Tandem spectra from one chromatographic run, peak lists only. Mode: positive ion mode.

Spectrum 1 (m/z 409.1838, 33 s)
(409.1836,10000), (407.1913,1230), (363.1278,282), (166.0854,205), (183.0833,202), (256.0899,184), (241.0684,176), (313.1672,176), (372.1637,176), (287.1196,170), (199.0762,167), (279.1139,161), (296.1938,156), (364.1464,150), (103.0412,147), (135.0477,144), (372.1253,144), (231.0853,141)

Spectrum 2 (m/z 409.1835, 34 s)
(409.1850,10000), (407.1917,772), (160.0322,198), (219.0602,147), (365.1472,140), (275.1101,138), (227.1335,120), (333.2482,120), (280.0869,118), (200.9891,113), (217.0900,113), (118.0844,111), (272.1197,111), (349.1766,111), (151.0229,107), (339.2247,107), (245.1424,102), (127.0588,100)

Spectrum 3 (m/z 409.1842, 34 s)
(409.1849,10000), (407.1897,1317), (237.0651,336), (318.0719,145), (365.1499,140), (327.1115,135), (361.2798,135), (120.0825,130), (339.2165,125), (240.9992,123), (210.9264,120), (319.7726,120), (213.0962,113), (90.0532,110), (114.0584,110), (349.1770,110), (194.0753,105), (242.1042,103)

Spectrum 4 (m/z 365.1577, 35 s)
(365.1594,10000), (363.1620,1779), (138.0527,428), (321.1257,342), (149.0090,324), (150.9880,300), (87.0998,287), (166.0845,287), (317.0865,275), (120.0803,269), (319.0782,269), (279.1188,263), (167.0539,257), (237.0666,257), (348.1177,251), (101.0250,244), (301.0963,244), (303.0946,244)

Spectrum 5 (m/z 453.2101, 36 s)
(453.2097,10000), (120.0822,797), (451.2078,539), (434.1559,421), (451.2479,388), (133.0652,337), (237.0728,292), (140.0363,275), (433.1341,269), (450.7491,269), (199.1067,247), (340.1378,247), (275.1208,241), (282.1371,236), (143.0841,225), (303.1519,225), (338.1640,225), (364.6690,225)

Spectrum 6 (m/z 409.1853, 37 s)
(409.1846,10000), (407.1919,1509), (341.2431,424), (237.0588,413), (121.0846,383), (260.0846,377), (260.0457,301), (132.1086,289), (407.0922,289), (171.0688,283), (210.0767,283), (180.1207,277), (314.1069,271), (156.0853,265), (108.0766,253), (121.1031,247), (241.1013,236), (263.1434,236)

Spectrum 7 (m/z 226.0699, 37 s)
(226.0665,10000), (209.0961,3652), (84.0779,3569), (179.0959,3237), (208.0954,3196), (162.0935,2532), (209.1299,2324), (181.1333,2283), (181.0990,2241), (161.9677,2158), (125.0740,2034), (180.1023,2034), (116.0700,1868), (131.0550,1743), (153.0006,1743), (207.0863,1743), (161.0631,1702), (123.0700,1577)

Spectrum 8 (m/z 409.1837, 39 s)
(409.1859,10000), (407.1955,931), (363.1326,488), (219.0580,411), (365.1370,411), (273.0899,347), (253.0333,327), (298.1322,308), (166.0892,295), (321.1344,289), (359.2508,289), (278.0766,276), (191.1776,270), (259.1760,270), (131.0867,263), (170.1296,263), (225.0244,263), (287.1407,263)

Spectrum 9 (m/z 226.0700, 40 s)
(226.0685,10000), (84.0434,2664), (209.1283,1776), (165.1066,1743), (138.0446,1644), (207.0630,1481), (209.0955,1415), (109.0625,1349), (149.0581,1316), (166.0874,1283), (181.0443,1283), (116.9862,1184), (117.9778,1184), (154.0708,1184), (121.0475,1151), (163.0641,1118), (179.0766,1118), (185.1022,1118)

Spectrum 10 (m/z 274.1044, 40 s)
(274.1052,10000), (200.0745,4341), (215.0941,3660), (123.0446,3489), (237.1249,3362), (117.0598,2808), (124.0669,2808), (259.0856,2554), (233.1128,2510), (121.0748,2383), (181.0437,2213), (232.0631,2170), (142.0598,2000), (232.1740,1830), (97.0285,1787), (215.0494,1744), (121.0361,1702), (260.1243,1702)

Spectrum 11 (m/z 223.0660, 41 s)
(149.0217,10000), (162.0591,9693), (178.0889,8001), (131.9772,7540), (155.0179,7079), (204.1021,6310), (132.0816,6003), (183.0926,5849), (136.0825,5542), (148.0540,5542), (165.9921,5542), (176.0982,5231), (201.0220,5077), (188.0740,4923), (205.0563,4923), (130.0490,4769), (146.0764,4769), (206.0755,4462)

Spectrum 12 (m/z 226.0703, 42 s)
(226.0679,10000), (209.1293,2108), (108.0463,1422), (203.0002,1372), (208.1349,1372), (202.0086,1348), (202.0378,1127), (209.0966,1103), (213.1419,1054), (198.0652,1030), (206.1265,1030), (132.0885,1005), (123.0437,980), (221.0353,956), (97.9714,931), (84.0452,907), (199.1420,907), (141.0249,883)

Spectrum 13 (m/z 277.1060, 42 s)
(260.1517,10000), (100.1110,6096), (242.1402,5163), (214.1487,3900), (166.0833,3626), (161.0599,3571), (130.0611,3406), (275.1709,3295), (275.2017,3295), (275.1108,3241), (186.0863,3075), (152.0745,3021), (183.0438,2912), (138.0961,2801), (244.9950,2747), (203.0890,2636), (84.0789,2527), (126.0209,2527)

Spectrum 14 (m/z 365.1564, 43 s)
(365.1562,10000), (363.1631,3630), (257.0819,876), (149.0223,850), (337.2054,787), (320.1685,774), (225.1176,571), (330.0942,571), (331.1369,571), (152.0807,558), (105.0392,546), (205.1057,546), (94.0661,533), (123.0879,533), (195.0450,533), (138.0527,520), (120.0789,482), (216.9643,482)

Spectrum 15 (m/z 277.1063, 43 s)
(277.1032,10000), (260.1459,5854), (214.1456,5078), (275.1153,4277), (275.1464,3279), (100.1099,2798), (275.1787,2444), (118.0688,2219), (232.1555,2155), (259.0077,1993), (140.1050,1897), (90.0527,1801), (213.1446,1801), (205.1004,1736), (163.0429,1639), (97.0864,1576), (165.0719,1447), (266.9536,1447)

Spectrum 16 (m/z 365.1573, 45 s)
(365.1594,10000), (363.1662,2690), (120.0820,1694), (166.0871,1462), (363.2288,1246), (346.9743,1047), (239.8465,880), (113.0574,797), (197.1357,797), (183.0728,714), (167.0136,698), (275.0761,681), (299.1320,665), (305.9345,648), (203.0802,631), (315.0543,631), (219.0590,615), (291.0814,615)

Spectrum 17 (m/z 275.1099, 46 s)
(275.1121,10000), (84.0778,2723), (147.0647,2444), (134.0830,1834), (215.0949,1722), (259.0781,1611), (159.1136,1555), (230.1454,1417), (200.0685,1389), (255.1728,1333), (121.0842,1278), (257.1063,1278), (273.1815,1278), (165.0598,1250), (258.1388,1250), (184.0780,1222), (100.0809,1195), (170.0554,1195)

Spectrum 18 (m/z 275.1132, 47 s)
(184.0532,10000), (172.0766,8963), (273.1875,8441), (215.0943,7793), (258.0717,7404), (257.1877,7142), (265.0660,7142), (169.0876,7014), (250.9868,7014), (273.2315,6885), (195.0799,6234), (100.1119,5844), (117.0547,5844), (132.0818,5715), (186.1371,5197), (189.2063,5197), (228.1062,5197), (135.0474,5064)

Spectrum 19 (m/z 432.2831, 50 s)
(415.2599,10000), (89.0609,6001), (133.0845,3689), (371.2253,2800), (414.1344,2267), (227.0164,2045), (266.0252,1956), (347.1719,1866), (284.0951,1777), (296.1250,1777), (147.1100,1733), (230.1150,1733), (268.1263,1689), (79.0530,1644), (284.0610,1644), (335.2055,1644), (239.0603,1600), (320.8821,1600)

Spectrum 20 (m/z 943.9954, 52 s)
(943.9846,10000), (216.9780,1268), (399.9715,1000), (609.0809,1000), (857.7995,1000), (295.0475,903), (499.0012,903), (734.5006,878), (630.0044,854), (359.8925,805), (383.3723,805), (431.9369,805), (689.3544,805), (192.8850,781), (408.9048,781), (857.1683,732), (911.8499,732), (567.3908,707)

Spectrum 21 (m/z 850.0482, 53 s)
(808.0007,10000), (808.9967,2185), (245.9379,1748), (675.9853,1420), (850.0551,1190), (563.9662,837), (227.9249,728), (810.0075,570), (297.9979,546), (547.0963,534), (370.9716,510), (118.0061,497), (288.1544,473), (359.9487,473), (403.0521,461), (511.0154,437), (730.1415,425), (321.9253,413)

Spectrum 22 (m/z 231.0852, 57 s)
(231.0852,10000), (185.1221,2313), (98.0594,1628), (197.0150,1531), (221.0336,1368), (215.1006,1335), (203.0472,1271), (163.0340,1205), (114.0931,1140), (173.0807,1140), (213.1833,1140), (190.9704,1042), (125.9669,1010), (168.1357,1010), (161.0099,945), (131.9761,912), (126.0576,880), (194.1288,880)

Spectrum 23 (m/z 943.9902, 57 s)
(943.9918,10000), (792.0303,869), (687.4356,845), (766.1407,822), (798.0577,798), (890.8376,798), (717.9912,775), (617.0298,751), (620.8336,751), (350.8485,728), (471.1986,728), (199.0275,681), (560.0914,681), (413.2773,657), (766.0512,657), (401.9749,634), (412.1301,634), (238.0846,610)

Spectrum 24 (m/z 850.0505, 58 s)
(808.0047,10000), (563.9672,1473), (245.9420,1277), (808.9960,1128), (543.9596,967), (436.9540,714), (247.9308,656), (675.9360,598), (850.0447,598), (808.0834,529), (299.9307,518), (647.5887,518), (271.9408,449), (289.2298,449), (411.9356,437), (570.1105,437), (669.9295,437), (319.9258,426)

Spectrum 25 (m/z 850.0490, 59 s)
(808.0024,10000), (809.0092,2786), (236.9564,1458), (245.9398,1236), (183.9514,1125), (675.9861,1033), (808.9608,886), (311.0882,867), (380.9486,849), (850.0378,849), (439.9813,775), (388.1130,756), (543.9594,756), (583.9768,756), (162.9996,720), (231.9888,720), (228.9153,664), (324.9287,646)

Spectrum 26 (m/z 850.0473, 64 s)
(807.9987,10000), (808.9981,1825), (675.9797,1547), (246.9218,1141), (850.0415,1064), (695.9842,950), (197.0563,570), (665.1058,558), (285.8299,545), (267.9994,507), (631.9053,507), (628.9768,482), (335.2170,469), (452.2321,469), (734.1232,469), (320.0751,456), (256.9955,444), (198.9665,431)

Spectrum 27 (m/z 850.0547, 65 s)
(807.9979,10000), (809.0034,3210), (675.9819,2086), (245.9357,1621), (243.9462,867), (850.0500,818), (129.0551,754), (674.1205,739), (216.9803,642), (369.9296,626), (517.9297,626), (235.9635,610), (541.9642,610), (656.9944,610), (676.9799,610), (292.9510,594), (434.1788,594), (133.9861,546)

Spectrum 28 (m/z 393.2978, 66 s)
(393.2983,10000), (149.0255,2401), (347.1881,2384), (224.0629,1075), (324.8017,1075), (265.1454,1003), (365.1974,950), (201.9971,842), (117.0348,735), (129.0440,717), (267.0829,717), (150.0218,681), (180.0267,627), (225.0421,627), (366.2031,627), (99.0444,609), (231.0755,609), (261.0786,609)

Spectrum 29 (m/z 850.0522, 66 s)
(807.9980,10000), (809.0013,2991), (850.0552,1978), (245.9352,1632), (675.9700,767), (246.9255,742), (182.9761,668), (617.8619,606), (227.9313,581), (575.4811,569), (378.9600,556), (206.9672,544), (184.9583,532), (533.9537,532), (266.9286,519), (431.9463,494), (218.9747,482), (173.0776,470)

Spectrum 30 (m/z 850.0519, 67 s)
(807.9979,10000), (809.0043,2053), (850.0459,1339), (246.9227,919), (245.9352,801), (452.9609,518), (808.0787,518), (566.4601,479), (786.9889,479), (509.5886,430), (501.0176,410), (593.1605,410), (769.0521,381), (237.9766,371), (183.1182,362), (226.9192,352), (806.8167,352), (572.9651,342)

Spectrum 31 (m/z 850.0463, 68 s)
(807.9963,10000), (809.0115,4309), (675.9880,1608), (850.0394,1266), (245.9414,953), (543.9552,939), (105.0673,654), (563.9616,654), (676.9895,654), (258.0703,640), (237.1475,612), (451.9644,612), (402.9664,569), (420.9339,569), (705.2351,555), (359.9463,540), (706.1620,526), (554.9901,512)

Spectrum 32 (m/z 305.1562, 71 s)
(305.1567,10000), (201.0448,1864), (303.1923,1746), (154.0655,1627), (301.0728,1598), (284.0012,1301), (136.0885,1213), (151.0696,1213), (149.0998,1183), (205.9879,1154), (230.1223,1154), (87.0423,1095), (265.1381,1006), (163.8861,977), (184.1676,947), (137.0935,917), (155.0414,887), (166.9814,887)

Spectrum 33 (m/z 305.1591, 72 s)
(305.1570,10000), (157.0365,2373), (265.0396,1831), (108.0856,1797), (139.0461,1729), (263.9058,1593), (280.0513,1593), (287.1366,1593), (261.9297,1492), (170.0211,1390), (297.9244,1390), (86.0978,1288), (225.0773,1254), (159.0436,1220), (203.0029,1152), (303.1418,1152), (182.9760,1119), (231.1499,1119)

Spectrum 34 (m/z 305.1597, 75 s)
(305.1566,10000), (113.0591,2423), (114.0651,2158), (141.0923,2158), (285.1662,2070), (161.0599,1938), (134.0595,1851), (229.0519,1763), (277.1616,1630), (243.1761,1586), (130.0608,1542), (214.1079,1498), (177.9846,1454), (195.1216,1454), (153.0527,1410), (259.0153,1410), (146.0979,1366), (159.0891,1322)

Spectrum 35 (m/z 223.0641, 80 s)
(97.9686,10000), (125.0614,9849), (162.0977,8335), (207.0454,6816), (176.1110,6362), (168.0854,6060), (189.1307,5757), (198.1401,5454), (206.0848,5454), (209.0060,5454), (123.1201,5151), (158.1282,5000), (155.0790,4849), (156.9893,4849), (207.1120,4849), (111.1194,4546), (113.9612,4546), (134.0551,4546)

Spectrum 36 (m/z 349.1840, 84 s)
(349.1795,10000), (110.1029,2076), (161.0616,2039), (129.0344,1577), (94.9442,1384), (130.0887,1384), (191.0438,1346), (234.0834,1270), (82.9459,1230), (167.0773,1230), (263.0643,1230), (347.1358,1192), (186.0903,1154), (249.8950,1154), (327.0722,1154), (139.0891,1115), (179.0596,1077), (256.0982,1000)

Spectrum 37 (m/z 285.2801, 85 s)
(285.2813,10000), (267.1012,2065), (245.0115,1957), (89.0587,1930), (250.0724,1740), (201.1823,1522), (129.0938,1494), (227.0009,1332), (266.1734,1223), (265.2616,1196), (237.0900,1141), (243.0224,1141), (125.0937,1114), (111.1191,1087), (143.1048,1087), (154.8600,1087), (224.0205,1087), (153.0699,1033)

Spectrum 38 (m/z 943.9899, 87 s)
(943.9956,10000), (628.9511,1188), (610.4530,1130), (420.1940,1044), (467.9932,956), (297.0765,898), (670.9385,898), (735.9095,898), (449.8099,870), (173.0303,840), (785.7433,812), (331.3943,782), (524.6927,782), (477.9846,754), (560.8822,754), (208.9616,696), (725.8978,696), (870.8016,667)

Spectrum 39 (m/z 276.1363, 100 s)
(100.1127,10000), (163.0841,4829), (229.9977,4483), (239.1832,3724), (95.0895,3518), (144.0827,3378), (186.1444,3378), (172.0782,3172), (223.0656,3172), (209.0782,3104), (259.1281,2690), (153.0104,2621), (120.0778,2553), (180.9708,2553), (266.9489,2483), (116.0711,2414), (136.0751,2414), (232.1073,2414)

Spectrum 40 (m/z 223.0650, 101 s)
(163.0377,10000), (178.0612,6572), (178.1218,6001), (119.0475,5859), (123.1110,5142), (98.0965,5000), (115.9788,5000), (147.0387,5000), (209.0094,5000), (176.0637,4714), (165.0580,3999), (151.0180,3857), (171.0139,3857), (93.0730,3713), (121.0635,3713), (207.0648,3713), (176.9848,3572), (194.0818,3572)

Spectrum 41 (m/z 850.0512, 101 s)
(808.0058,10000), (809.0109,2507), (850.0451,1652), (245.9362,917), (319.9365,811), (255.9481,780), (317.9408,750), (299.9250,657), (349.4024,657), (613.7315,657), (478.8367,627), (246.9247,612), (459.0406,612), (227.9311,596), (321.0139,581), (162.9604,566), (693.9804,566), (183.9550,520)

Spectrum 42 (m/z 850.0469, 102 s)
(807.9994,10000), (809.0009,1516), (675.9848,1375), (678.9605,1074), (182.9716,948), (175.9846,932), (850.0467,853), (480.0247,727), (313.0381,663), (245.9348,632), (292.9188,616), (599.9069,616), (227.9177,600), (234.9644,584), (594.9218,584), (244.9248,569), (80.9468,537), (424.1134,537)

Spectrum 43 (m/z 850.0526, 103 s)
(808.0004,10000), (245.9370,2683), (212.9147,1562), (246.9248,1190), (543.9555,977), (522.0022,923), (693.9910,835), (160.9678,781), (232.9256,781), (468.8245,781), (655.9726,781), (432.9320,728), (810.0001,728), (248.9173,710), (583.9793,710), (675.9827,710), (250.9154,693), (808.9983,693)

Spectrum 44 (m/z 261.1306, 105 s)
(261.1319,10000), (86.0949,1304), (259.1833,891), (146.0954,811), (174.0583,668), (188.0724,668), (201.0934,620), (200.2004,556), (256.0419,556), (211.1287,540), (254.9932,525), (180.0217,493), (123.1150,477), (200.0704,477), (254.9550,445), (123.0491,429), (193.0382,429), (81.0300,366)

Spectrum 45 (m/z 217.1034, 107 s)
(217.1071,10000), (144.0821,2549), (181.0555,1589), (136.0659,1423), (214.0479,1390), (170.0789,1225), (111.0472,1159), (95.0719,1126), (107.0495,1126), (199.0811,1093), (194.9364,1027), (144.0029,960), (179.9228,828), (154.9409,530)

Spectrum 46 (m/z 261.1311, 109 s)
(261.1313,10000), (90.0565,1326), (86.0982,954), (214.0911,654), (259.1762,654), (134.0591,583), (230.0950,583), (98.0962,565), (113.0594,565), (171.1106,548), (213.9914,495), (243.1976,495), (202.0855,477), (168.0105,459), (234.9538,459), (190.9922,442), (233.8894,442), (241.8966,424)

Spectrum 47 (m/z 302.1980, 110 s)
(102.0913,10000), (302.1984,5859), (284.9702,2357), (90.0632,2102), (177.1133,1910), (225.1208,1752), (133.0932,1720), (291.0651,1720), (172.0597,1656), (136.0747,1560), (75.9347,1433), (265.2171,1433), (241.1435,1274), (123.1190,1210), (156.0717,1210), (232.0549,1210), (81.0718,1146), (272.9561,1146)

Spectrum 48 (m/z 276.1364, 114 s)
(276.1339,10000), (100.1139,5286), (252.9613,4473), (136.0089,2905), (130.0643,2666), (133.0540,2475), (212.1299,2284), (231.1160,2284), (212.9503,2143), (94.0427,2000), (130.1544,1952), (177.9721,1952), (161.0123,1857), (127.9816,1666), (148.0461,1666), (231.2211,1666), (229.9931,1618), (184.0463,1571)

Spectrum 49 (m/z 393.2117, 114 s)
(149.0272,10000), (140.0726,4740), (169.1029,4020), (267.0721,4020), (300.9978,3916), (347.1860,3814), (145.1282,3710), (297.1066,3710), (227.1970,3503), (167.0335,3402), (172.9422,3402), (345.0279,3091), (325.1388,2988), (329.1455,2988), (326.1763,2885), (340.1386,2885), (330.1730,2782), (170.0911,2679)

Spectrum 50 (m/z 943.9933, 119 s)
(943.9825,10000), (783.9701,852), (534.9722,528), (247.9655,494), (467.7740,477), (677.9771,443), (792.0588,443), (336.9271,426), (542.8049,392), (941.4799,392), (816.0750,375), (458.8708,358), (657.9733,358), (681.0975,358), (753.9292,324), (802.7770,290), (570.8542,273), (662.8754,238)

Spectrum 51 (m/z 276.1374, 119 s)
(100.1111,10000), (276.1366,7524), (132.0572,2441), (252.0717,969), (81.0334,880), (221.0685,790), (174.1268,736), (207.0154,718), (135.1149,700), (195.0176,682), (201.0424,682), (147.0673,646), (183.0442,646), (203.0752,646), (231.9358,646), (113.0144,610), (205.0240,592), (170.0840,575)

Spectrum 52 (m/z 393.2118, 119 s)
(393.2111,10000), (347.1898,2407), (239.0199,2361), (149.0263,2314), (187.1491,1991), (305.1181,1945), (185.0353,1852), (137.0627,1805), (167.0395,1759), (391.1486,1713), (325.8395,1620), (320.2287,1528), (251.0619,1482), (391.1826,1482), (134.0554,1436), (261.1033,1436), (341.2423,1436), (301.0698,1389)

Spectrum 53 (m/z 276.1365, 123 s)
(276.1352,10000), (100.1104,5223), (131.0504,2107), (184.0495,1900), (220.0707,1573), (103.0558,1514), (224.2146,1484), (177.0996,1454), (190.0472,1425), (132.0512,1277), (216.0749,1128), (144.0814,1098), (147.0898,1098), (271.0616,1098), (116.0681,1068), (146.0581,1068), (157.0039,1068), (160.9106,1068)

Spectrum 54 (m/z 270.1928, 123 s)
(270.1935,10000), (183.1561,1960), (89.0578,1635), (95.0948,1503), (109.1021,1307), (204.0731,1307), (211.1452,1307), (119.0833,1242), (136.9727,1242), (196.1026,1209), (234.0648,1144), (261.0273,1144), (166.0083,980), (215.1770,980), (177.0947,915), (252.1201,915), (251.1076,883), (143.9902,850)

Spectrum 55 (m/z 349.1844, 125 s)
(349.1856,10000), (273.1242,807), (135.0029,690), (319.1358,676), (87.0436,632), (255.1203,632), (287.1523,632), (161.1166,617), (302.1284,602), (123.0362,587), (95.0491,573), (231.1524,573), (109.1011,558), (147.0933,558), (309.2045,529), (139.0378,514), (196.9034,514), (204.9898,514)

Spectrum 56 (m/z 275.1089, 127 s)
(275.1075,10000), (100.1108,675), (230.1389,663), (183.1898,607), (273.1511,585), (126.0562,562), (262.0716,551), (215.0478,529), (206.1031,506), (257.0755,506), (209.0639,495), (84.0824,472), (188.9726,439), (132.0807,428), (189.1047,416), (185.0842,394), (212.0832,394), (183.0768,382)

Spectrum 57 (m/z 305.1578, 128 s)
(305.1568,10000), (245.1281,1180), (303.1322,515), (245.9214,336), (299.8391,318), (120.0796,289), (301.0460,289), (123.0490,260), (230.0873,243), (201.1188,237), (287.1495,237), (115.0536,226), (287.0724,226), (91.0531,214), (258.1091,214), (100.0764,208), (87.0561,197), (98.0589,191)

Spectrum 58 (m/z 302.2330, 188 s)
(87.0449,10000), (302.2356,8892), (300.2476,2028), (133.0639,2000), (242.2101,1838), (131.0551,1676), (81.0716,1378), (124.0748,1378), (135.0434,1378), (257.1040,1243), (274.1480,1243), (265.1788,1216), (200.1726,1189), (240.2122,1189), (268.9986,1162), (119.0859,1108), (133.0927,1108), (205.1251,1081)

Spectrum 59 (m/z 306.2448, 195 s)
(214.2187,10000), (146.0581,8671), (80.0508,7719), (259.1442,7623), (258.2375,7048), (250.1926,5908), (235.0598,5716), (191.0810,4668), (121.0632,4572), (230.0731,4572), (83.0864,4192), (130.0647,4192), (156.0768,4096), (183.9312,4000), (206.1327,4000), (304.2284,3812), (276.1979,3716), (200.2094,3620)

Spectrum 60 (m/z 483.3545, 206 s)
(117.0900,10000), (104.1077,7617), (481.2635,7051), (133.0853,4668), (481.3425,4404), (175.1322,4041), (184.0744,3975), (467.3134,3311), (480.3484,3179), (481.2047,2781), (123.1189,2583), (99.0818,2483), (109.1031,2285), (115.0761,2086), (230.1302,1920), (221.1478,1854), (283.1504,1722), (393.2193,1688)

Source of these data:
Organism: Homo sapiens
Acquired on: maXis
Study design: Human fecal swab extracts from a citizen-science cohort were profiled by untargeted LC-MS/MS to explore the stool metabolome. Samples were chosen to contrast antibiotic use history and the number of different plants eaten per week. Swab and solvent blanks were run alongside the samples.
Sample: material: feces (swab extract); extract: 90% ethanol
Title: AMG 500 09202016
